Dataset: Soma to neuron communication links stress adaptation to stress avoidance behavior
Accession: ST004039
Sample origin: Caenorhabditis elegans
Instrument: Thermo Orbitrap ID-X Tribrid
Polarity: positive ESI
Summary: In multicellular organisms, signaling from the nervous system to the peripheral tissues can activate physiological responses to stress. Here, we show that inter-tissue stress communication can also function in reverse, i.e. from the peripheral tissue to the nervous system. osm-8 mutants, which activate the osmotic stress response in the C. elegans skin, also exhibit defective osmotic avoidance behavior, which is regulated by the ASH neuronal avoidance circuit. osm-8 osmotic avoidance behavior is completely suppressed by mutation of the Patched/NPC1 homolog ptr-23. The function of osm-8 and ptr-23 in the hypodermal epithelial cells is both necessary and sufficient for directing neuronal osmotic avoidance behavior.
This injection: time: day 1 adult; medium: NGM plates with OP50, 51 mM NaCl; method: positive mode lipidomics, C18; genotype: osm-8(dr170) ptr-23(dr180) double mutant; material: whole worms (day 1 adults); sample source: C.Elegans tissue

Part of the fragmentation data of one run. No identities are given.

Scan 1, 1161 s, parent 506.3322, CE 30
59.060|13,88.112|100,116.100|15,211.076|13

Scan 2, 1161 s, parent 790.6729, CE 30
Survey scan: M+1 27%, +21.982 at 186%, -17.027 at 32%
88.112|22,89.060|37,93.916|22,133.086|22,156.830|19,184.074|53,197.094|23,262.912|25,430.046|21,766.092|27,790.668|100

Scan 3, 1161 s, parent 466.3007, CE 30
84.061|49,88.112|100,173.884|57,333.784|46,356.153|51

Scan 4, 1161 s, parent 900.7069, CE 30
95.085|91,184.074|76,203.804|61,587.497|100

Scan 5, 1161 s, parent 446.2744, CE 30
88.112|100,99.411|12,102.128|37,104.701|13,173.329|14,203.849|13,309.388|15

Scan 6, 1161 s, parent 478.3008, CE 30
88.112|100

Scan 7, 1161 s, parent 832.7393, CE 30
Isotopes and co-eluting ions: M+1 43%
96.919|39,102.127|77,184.074|100

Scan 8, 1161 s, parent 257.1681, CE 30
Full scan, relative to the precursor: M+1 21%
76.974|15,91.047|15,175.089|18,257.167|100

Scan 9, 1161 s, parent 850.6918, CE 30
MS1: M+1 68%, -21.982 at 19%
91.055|60,93.070|72,95.085|100,97.101|42,105.070|49,107.086|37,109.101|50,121.101|55,123.118|43,133.102|42,161.134|43,184.075|56,250.001|41,531.442|78,547.468|55

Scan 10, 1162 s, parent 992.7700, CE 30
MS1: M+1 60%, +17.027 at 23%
138.848|89,319.366|81,420.944|100,517.123|82,660.056|85,723.247|86

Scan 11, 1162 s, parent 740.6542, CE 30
88.112|65,250.255|100,251.259|79,263.954|59

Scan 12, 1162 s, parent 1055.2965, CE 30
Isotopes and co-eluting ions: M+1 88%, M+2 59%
149.045|75,167.055|24,221.084|82,222.084|23,225.043|62,239.095|56,240.097|15,281.051|48,282.052|19,285.009|32,299.062|92,300.061|29,301.059|25,341.017|29,355.070|100,356.071|54,357.068|38,359.028|61,360.028|22,361.026|21,415.039|25,429.088|18

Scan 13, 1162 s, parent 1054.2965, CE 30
147.066|9,149.045|49,167.055|12,207.033|7,221.084|68,225.043|41,239.095|45,267.000|6,281.051|46,285.009|29,295.104|6,299.062|77,300.063|6,326.967|6,341.018|29,344.975|13,355.070|100,356.071|8,359.028|55,400.985|11,415.038|25,429.090|18

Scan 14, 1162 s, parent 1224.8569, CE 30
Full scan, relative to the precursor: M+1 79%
161.338|82,180.325|86,269.944|77,659.120|100,787.739|82

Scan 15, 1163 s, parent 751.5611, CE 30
88.112|100,89.115|8,158.331|5,217.356|4,398.132|4

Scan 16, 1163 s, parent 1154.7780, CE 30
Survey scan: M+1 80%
135.900|95,243.776|89,255.180|90,440.955|100,475.368|91,740.627|92,801.422|97

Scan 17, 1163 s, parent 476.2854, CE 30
59.060|34,77.927|29,88.112|100,102.128|52,129.005|33,227.050|30

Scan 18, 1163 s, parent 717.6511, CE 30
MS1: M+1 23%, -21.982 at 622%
79.740|5,93.676|2,160.471|2,717.656|100

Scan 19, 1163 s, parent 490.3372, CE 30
52.235|16,72.896|22,77.675|15,88.112|100,125.797|15,204.495|17

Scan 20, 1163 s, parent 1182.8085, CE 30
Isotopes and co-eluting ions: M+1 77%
133.065|100,158.440|47,172.767|48,187.203|55,545.379|53

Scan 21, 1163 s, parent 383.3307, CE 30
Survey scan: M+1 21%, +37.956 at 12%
73.033|13,220.109|13,332.967|13,383.330|100

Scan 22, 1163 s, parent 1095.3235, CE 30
121.101|5,135.117|7,184.073|36,208.037|7,263.238|5,265.254|4,310.310|30,311.314|4,431.020|3,587.509|4,589.519|4,601.519|100,602.525|32,603.527|4,1022.871|4

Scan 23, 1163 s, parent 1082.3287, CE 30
268.422|93,659.726|99,704.930|100

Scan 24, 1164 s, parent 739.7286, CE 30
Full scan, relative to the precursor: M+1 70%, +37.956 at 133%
81.070|87,85.097|65,87.097|94,88.112|100,109.867|76,189.065|77,408.369|93,635.899|80

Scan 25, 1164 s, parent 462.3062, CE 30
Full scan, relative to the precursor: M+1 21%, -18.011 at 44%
50.303|21,63.149|18,64.644|18,66.393|17,88.112|100,90.581|18,93.630|20,97.170|21,102.128|72

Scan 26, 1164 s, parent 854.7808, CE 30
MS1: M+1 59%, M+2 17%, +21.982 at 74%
95.085|100,165.990|81,548.864|86

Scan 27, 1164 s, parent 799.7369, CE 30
184.073|100,188.113|43

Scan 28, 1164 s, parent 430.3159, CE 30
51.578|21,59.060|19,88.112|100,102.661|21,308.256|20

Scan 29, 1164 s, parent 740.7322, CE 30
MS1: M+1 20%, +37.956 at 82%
197.081|100

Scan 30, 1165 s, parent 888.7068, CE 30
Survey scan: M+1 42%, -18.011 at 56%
93.070|75,95.086|100,105.070|57,109.101|65,119.085|69,133.101|73,145.102|56,161.133|49,184.073|60,246.739|40,465.434|43,546.309|47,569.458|85,835.914|43
